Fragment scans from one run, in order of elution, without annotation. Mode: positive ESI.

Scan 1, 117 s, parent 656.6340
67.940	4
135.010	4
158.055	4
186.816	4
211.991	33
212.004	100
242.757	5
286.091	5
321.956	5
362.136	5
401.313	5
477.532	5
587.831	5

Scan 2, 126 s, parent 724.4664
80.888	3
199.124	4
211.987	14
211.999	100
435.427	5

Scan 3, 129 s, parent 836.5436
161.006	6
211.987	67
212.000	100
400.420	6
434.055	6
524.816	7
623.692	6

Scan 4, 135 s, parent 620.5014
67.915	6
72.911	6
89.060	6
127.927	6
184.073	100
347.341	6
406.748	23
411.864	6
424.758	42

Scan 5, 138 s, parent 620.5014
73.956	6
103.101	5
161.932	6
184.073	100
267.952	6
311.737	7
354.132	6
406.748	27
424.758	43
611.800	5

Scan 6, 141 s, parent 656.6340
76.934	3
77.930	3
91.933	4
147.053	4
178.046	4
211.982	15
211.995	100
230.856	3
272.248	4
286.309	4
548.515	4
608.980	4
647.922	15

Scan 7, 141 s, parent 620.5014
73.029	6
113.935	6
158.822	6
184.073	100
236.116	5
241.759	5
266.297	5
310.795	5
355.850	6
359.297	6
406.748	12
424.758	45
424.788	5

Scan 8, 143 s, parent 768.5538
62.906	5
77.955	4
114.845	5
211.983	36
211.996	100
376.850	9
474.825	11

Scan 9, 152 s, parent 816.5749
66.005	5
133.068	6
211.943	5
211.983	91
211.995	100
367.114	6
486.212	6
507.357	6
522.735	13

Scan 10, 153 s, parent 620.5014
52.903	5
65.010	5
89.060	12
158.908	5
184.073	100
212.962	7
306.841	6
357.276	6
406.747	32
424.758	55
522.524	6
577.033	6
580.152	6

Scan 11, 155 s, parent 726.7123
74.963	5
95.939	5
103.081	5
211.949	9
211.958	17
211.983	90
211.995	100
265.014	6
356.744	6
357.999	6
374.365	5
445.528	6

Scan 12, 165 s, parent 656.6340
63.063	4
211.985	100
211.998	14
216.790	4
325.252	4
496.996	4

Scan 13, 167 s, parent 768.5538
67.896	3
93.943	4
211.979	17
211.991	100
217.189	4
376.848	20
474.826	8
515.624	4
516.138	4
584.835	4
650.987	4
715.821	4

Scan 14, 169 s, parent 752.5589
102.132	7
109.015	6
121.872	5
184.074	6
205.249	5
211.979	55
211.992	100
226.920	6
262.907	52
360.883	32
399.417	7
458.767	8
497.293	6
508.809	7
556.745	9

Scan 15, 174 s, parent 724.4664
104.115	5
115.019	6
178.859	6
184.073	100
186.887	6
211.980	96
211.993	69
299.887	5
414.010	7
425.217	6
509.666	6
566.311	7
713.964	6

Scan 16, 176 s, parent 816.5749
77.967	4
97.861	4
122.107	4
161.092	4
211.977	30
211.990	100
272.769	5
424.760	6
494.938	5
522.734	27
524.827	4
577.409	5
609.612	5
617.683	5
686.323	4
714.451	5
782.545	4

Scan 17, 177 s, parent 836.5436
62.948	4
70.029	4
93.945	4
211.980	100
211.993	17
320.936	5
334.188	4

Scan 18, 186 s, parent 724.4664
59.074	4
65.052	5
77.086	3
184.073	100
341.123	16
425.217	13
466.226	4
483.371	3
566.306	5
597.121	3
713.020	7

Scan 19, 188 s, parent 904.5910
88.123	5
93.043	6
105.066	6
218.943	12
271.760	5
316.180	5
328.348	5
414.803	41
432.965	6
512.780	100
602.404	6
603.507	6
712.885	15
732.575	7
763.999	6

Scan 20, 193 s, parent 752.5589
97.055	4
113.957	4
169.181	4
178.943	4
184.074	15
211.972	21
211.985	100
218.949	4
220.087	4
262.906	40
275.701	4
360.884	26
460.734	4

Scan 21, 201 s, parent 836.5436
67.060	5
80.003	4
211.976	100
211.989	42
479.341	5
530.520	5
590.675	7
701.469	5

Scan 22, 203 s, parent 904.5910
65.080	5
91.039	6
121.088	6
218.943	20
230.812	6
268.743	5
336.869	5
414.802	33
425.518	5
512.780	100
658.735	5
701.431	6
712.744	15
712.811	8

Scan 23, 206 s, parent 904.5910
218.943	23
279.281	6
291.837	5
414.803	34
512.780	100
523.969	6
620.203	5
712.781	13
790.844	7
805.103	6

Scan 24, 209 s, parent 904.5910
66.964	6
68.944	5
106.920	5
173.871	4
211.934	8
211.972	65
211.984	100
377.446	6
414.803	35
495.087	5
512.780	100
525.370	5

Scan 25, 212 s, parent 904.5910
65.048	6
65.084	6
109.996	6
218.943	13
236.798	7
291.052	6
339.044	7
414.803	43
451.348	6
512.779	100
636.765	6
712.869	10
712.927	8
818.839	7

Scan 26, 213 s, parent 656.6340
78.015	5
93.919	5
93.923	5
109.994	5
111.942	5
198.229	5
211.927	9
211.954	29
211.977	100
211.990	47
212.011	6
220.015	5
231.157	5
327.768	5
377.384	5
393.957	5
471.366	6
521.008	5

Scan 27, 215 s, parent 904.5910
218.943	11
279.942	5
414.803	36
512.780	100
545.155	6
602.581	6
707.080	5
712.661	10
717.115	6

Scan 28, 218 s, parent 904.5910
65.066	5
65.082	4
120.966	4
163.022	7
185.805	4
202.133	5
214.837	4
218.942	6
236.114	4
239.740	4
272.724	4
331.274	4
405.290	4
414.803	38
512.780	100
712.611	5
712.673	16
849.426	5

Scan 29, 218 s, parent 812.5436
108.064	5
158.808	5
211.926	6
211.952	27
211.974	100
211.987	49
273.750	4
289.112	6
310.950	5
394.100	5
518.788	9
533.206	5
568.317	5
604.829	6
642.567	5
741.557	5

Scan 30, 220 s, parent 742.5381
129.076	5
184.074	16
211.922	4
211.938	29
211.945	24
211.961	21
211.968	40
211.980	100
211.991	16
489.650	5
546.714	6
613.377	5

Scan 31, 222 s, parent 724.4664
58.030	5
68.897	5
82.924	6
139.970	5
174.000	5
180.046	5
184.074	29
211.926	7
211.950	43
211.971	73
211.983	100
228.149	6
249.961	5
414.919	7
529.491	5
540.054	5
547.974	7
679.509	6

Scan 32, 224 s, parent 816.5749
78.028	6
94.877	5
108.950	6
150.071	5
153.078	6
187.929	5
211.914	6
211.938	43
211.959	37
211.975	100
211.987	66
234.857	6
281.092	6
424.760	9
522.734	40

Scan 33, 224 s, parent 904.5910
68.026	6
76.971	5
125.134	5
166.099	6
176.060	6
218.943	7
325.887	6
414.803	26
512.780	100
543.996	5
573.154	5
712.437	11
718.511	5
759.403	6

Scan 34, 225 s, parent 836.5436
86.073	5
160.099	5
211.916	5
211.938	49
211.958	33
211.974	100
211.985	50
288.947	5
349.997	5
353.367	6
465.873	6
472.379	6
644.616	6
795.850	6

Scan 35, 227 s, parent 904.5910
97.943	5
105.005	6
185.996	5
218.943	7
239.234	5
291.843	5
328.687	5
354.805	5
366.657	6
382.923	5
393.082	5
397.878	5
414.802	31
512.780	100
523.404	6
662.687	6
712.714	22
777.473	5

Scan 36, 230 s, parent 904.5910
73.911	5
81.047	5
124.081	4
174.042	4
181.128	5
212.144	5
218.943	5
309.313	4
341.806	4
414.803	33
512.781	100
639.479	5
712.810	12
775.463	4
790.702	7
864.437	5
878.635	4

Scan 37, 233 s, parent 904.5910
63.006	4
135.109	4
153.088	4
211.931	31
211.951	38
211.970	58
211.981	69
211.993	15
308.960	4
414.803	37
415.401	4
512.780	100
594.614	4
612.205	4
734.990	4

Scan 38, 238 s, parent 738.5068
103.982	6
110.845	5
131.164	5
167.190	5
211.934	33
211.955	29
211.974	100
211.986	48
255.909	5
360.732	5
397.244	5
419.791	5
468.967	6
567.005	6

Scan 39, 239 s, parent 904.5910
65.020	4
67.933	5
117.905	4
180.821	5
185.107	4
203.779	4
274.889	4
359.089	5
414.802	41
512.780	100
585.271	6
712.663	17
877.382	5

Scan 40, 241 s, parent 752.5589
62.901	5
88.013	5
132.038	6
184.074	23
186.088	6
211.925	17
211.946	45
211.966	79
211.978	100
262.907	88
360.884	61
393.140	5
458.766	14
556.743	8

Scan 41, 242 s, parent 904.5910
100.979	5
119.891	5
151.055	5
162.811	5
218.943	5
226.092	6
367.357	5
374.124	5
414.802	38
512.780	100
712.667	13
723.246	6

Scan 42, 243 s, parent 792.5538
62.991	5
76.093	6
89.124	5
158.172	6
211.936	56
211.955	36
211.971	100
211.982	56
226.243	5
405.980	5
523.410	6
627.612	7

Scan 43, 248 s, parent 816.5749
77.992	7
210.115	6
211.919	11
211.942	43
211.963	58
211.975	100
211.986	21
424.758	11
522.736	58
540.741	5
604.194	5
677.345	5
683.069	5

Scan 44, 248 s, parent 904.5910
177.064	5
218.943	6
253.066	4
289.715	4
357.224	4
414.804	36
414.830	4
428.413	4
512.780	100
712.360	15
850.232	5

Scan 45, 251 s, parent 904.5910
63.990	4
64.883	4
64.888	4
64.966	4
77.053	5
81.967	4
100.850	4
181.169	4
196.935	4
369.173	4
414.803	35
512.780	100
628.721	4
642.076	4
650.269	4
712.698	5
712.764	17
846.426	4

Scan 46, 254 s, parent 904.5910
65.050	4
65.062	4
96.972	3
100.112	4
137.096	4
204.141	4
369.793	4
414.804	33
512.780	100
610.664	5
668.591	4
712.792	14
880.509	4

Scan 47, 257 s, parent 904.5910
63.049	4
71.030	3
174.185	3
211.871	3
211.972	100
289.996	4
409.333	3
414.803	28
512.780	83
621.067	3
635.026	4

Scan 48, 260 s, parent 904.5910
82.006	3
82.021	4
97.899	3
102.127	4
115.001	4
125.159	4
160.116	3
314.895	4
388.264	4
414.803	47
512.780	100
618.742	5
712.918	15
719.142	4
813.675	4
820.531	5

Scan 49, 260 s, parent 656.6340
55.977	4
63.045	5
63.047	5
63.079	5
119.909	4
191.081	5
211.969	100
211.982	26
241.821	5
294.307	5
552.396	5
601.200	5

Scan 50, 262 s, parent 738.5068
63.050	8
77.071	5
77.890	7
79.101	7
147.011	8
157.970	6
211.965	100
211.978	74
279.771	6
309.189	7
418.699	6
440.343	6
511.339	6
582.761	6

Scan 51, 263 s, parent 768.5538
125.972	4
143.018	4
184.073	4
192.909	4
202.150	4
211.969	100
211.982	13
275.784	4
309.967	4
376.849	35
394.860	8
423.094	4
445.515	5
474.825	19
523.005	4
600.867	4
758.821	4

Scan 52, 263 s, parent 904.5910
64.987	4
124.920	4
126.998	4
198.925	4
218.943	4
323.703	4
371.793	4
414.802	35
461.045	4
512.780	100
697.144	4
701.677	4
712.614	19

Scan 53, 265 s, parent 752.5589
62.900	4
63.062	4
122.037	3
179.815	4
184.073	6
211.974	100
232.739	3
262.907	40
273.015	3
316.765	3
360.885	49
360.908	6
458.766	7
504.741	4
556.745	5

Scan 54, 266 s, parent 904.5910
64.979	3
71.988	4
118.149	4
218.942	6
297.914	5
366.265	5
414.803	43
496.538	4
512.780	100
514.744	4
516.800	5
605.738	5
712.662	15

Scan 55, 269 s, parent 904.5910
65.028	5
76.929	4
108.128	4
195.053	5
414.802	37
512.780	100
707.354	4
712.661	11
737.371	4

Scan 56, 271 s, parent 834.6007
63.046	6
109.100	5
110.143	4
124.142	5
161.162	5
201.870	6
211.965	100
211.978	38
277.246	5
293.169	5
326.741	5
361.966	6
361.992	5
431.836	5
500.369	5
641.153	5

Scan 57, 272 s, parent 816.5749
66.975	5
93.942	6
211.964	55
211.977	100
261.848	6
277.983	5
320.706	6
522.736	59
746.310	5
790.815	5

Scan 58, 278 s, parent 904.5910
65.026	4
65.074	3
112.859	4
128.965	3
218.943	3
269.226	4
323.176	4
414.803	41
512.781	100
712.803	16

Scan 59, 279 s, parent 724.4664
54.082	4
64.896	4
64.966	4
76.950	5
94.042	5
184.074	100
224.759	5
497.268	6
525.581	6
528.744	10
690.469	24
713.175	15

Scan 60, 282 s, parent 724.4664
64.929	3
65.003	3
183.104	3
184.073	100
225.817	3
225.839	3
329.203	3
430.768	4
528.744	7
531.955	4
563.357	8
570.525	3
690.469	27
712.982	13

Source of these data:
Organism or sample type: Saccharomyces cerevisiae
MS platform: Q Exactive
Material: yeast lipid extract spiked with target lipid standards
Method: LC-MS PRM, Q Exactive HF, C18 reverse phase
Title: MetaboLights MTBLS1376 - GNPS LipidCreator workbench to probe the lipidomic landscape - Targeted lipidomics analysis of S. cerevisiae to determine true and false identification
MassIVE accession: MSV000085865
